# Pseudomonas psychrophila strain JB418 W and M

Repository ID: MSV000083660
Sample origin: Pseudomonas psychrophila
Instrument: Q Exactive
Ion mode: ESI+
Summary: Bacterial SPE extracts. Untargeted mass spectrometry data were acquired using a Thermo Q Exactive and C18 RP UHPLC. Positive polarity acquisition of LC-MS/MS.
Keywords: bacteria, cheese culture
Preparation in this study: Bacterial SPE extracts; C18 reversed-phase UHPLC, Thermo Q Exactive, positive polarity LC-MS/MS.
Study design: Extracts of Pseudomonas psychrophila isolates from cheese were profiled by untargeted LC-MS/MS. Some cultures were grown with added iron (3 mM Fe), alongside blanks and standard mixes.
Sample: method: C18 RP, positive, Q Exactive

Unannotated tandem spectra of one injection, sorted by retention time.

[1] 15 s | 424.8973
63.958, 2 | 90.977, 100 | 119.060, 2 | 220.935, 57 | 222.789, 3 | 288.924, 26

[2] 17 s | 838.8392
66.968, 3 | 90.977, 32 | 91.867, 7 | 158.964, 39 | 226.952, 100 | 238.969, 3 | 294.941, 5 | 362.928, 15 | 430.915, 10 | 668.066, 4

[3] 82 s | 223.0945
56.965, 12 | 84.081, 7 | 120.100, 5 | 131.002, 37 | 149.012, 100 | 153.006, 7 | 167.023, 23 | 223.093, 38

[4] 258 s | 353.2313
91.869, 13 | 130.111, 6 | 233.941, 7 | 248.845, 6 | 278.299, 7 | 331.049, 6 | 353.231, 100

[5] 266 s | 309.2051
81.070, 6 | 81.905, 5 | 91.870, 6 | 95.086, 6 | 109.065, 5 | 147.888, 5 | 170.065, 5 | 273.186, 6 | 291.195, 10 | 309.203, 100

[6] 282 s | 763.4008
154.084, 14 | 251.137, 63 | 318.216, 26 | 364.221, 99 | 420.153, 17 | 438.164, 14 | 463.290, 100 | 464.291, 15 | 505.242, 16 | 763.402, 21

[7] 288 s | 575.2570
91.866, 5 | 112.113, 5 | 181.036, 5 | 255.134, 28 | 299.124, 100 | 300.128, 10 | 575.262, 6

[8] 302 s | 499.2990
62.982, 42 | 128.103, 6 | 202.258, 6 | 259.126, 9 | 261.144, 100 | 301.136, 24 | 305.292, 6 | 385.700, 6

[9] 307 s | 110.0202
67.055, 8 | 72.937, 4 | 77.999, 18 | 79.054, 2 | 81.070, 4 | 86.007, 3 | 87.004, 100 | 90.948, 2 | 96.009, 9 | 105.003, 2

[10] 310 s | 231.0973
62.982, 9 | 70.065, 6 | 84.960, 8 | 86.097, 9 | 149.971, 5 | 203.062, 5 | 231.097, 100

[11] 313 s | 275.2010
88.076, 21 | 91.054, 17 | 105.070, 17 | 106.086, 20 | 119.086, 23 | 131.086, 17 | 133.102, 23 | 145.101, 19 | 147.116, 25 | 275.201, 100

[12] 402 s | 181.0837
56.965, 34 | 97.992, 10 | 98.961, 6 | 116.002, 7 | 116.972, 100 | 123.042, 27 | 123.081, 7 | 139.988, 28 | 140.069, 6 | 181.084, 12

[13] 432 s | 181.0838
56.965, 17 | 57.935, 6 | 98.961, 7 | 113.964, 5 | 116.972, 100 | 123.042, 16 | 139.988, 33 | 140.068, 10 | 148.962, 6 | 181.084, 13

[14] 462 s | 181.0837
56.965, 6 | 57.935, 5 | 98.961, 8 | 116.972, 100 | 123.042, 16 | 139.988, 25 | 140.068, 3 | 148.962, 4 | 181.084, 5

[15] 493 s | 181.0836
56.965, 3 | 57.935, 5 | 98.961, 7 | 116.972, 100 | 123.042, 11 | 123.080, 6 | 139.988, 26 | 140.069, 4 | 148.962, 5 | 181.084, 4

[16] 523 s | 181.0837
57.935, 8 | 98.961, 9 | 103.040, 4 | 116.972, 100 | 123.042, 14 | 123.080, 8 | 139.988, 28 | 181.084, 13

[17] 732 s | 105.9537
56.965, 3 | 60.987, 13 | 64.928, 53 | 64.955, 3 | 65.941, 24 | 78.997, 24 | 80.993, 2 | 97.008, 100 | 99.003, 12 | 100.999, 2
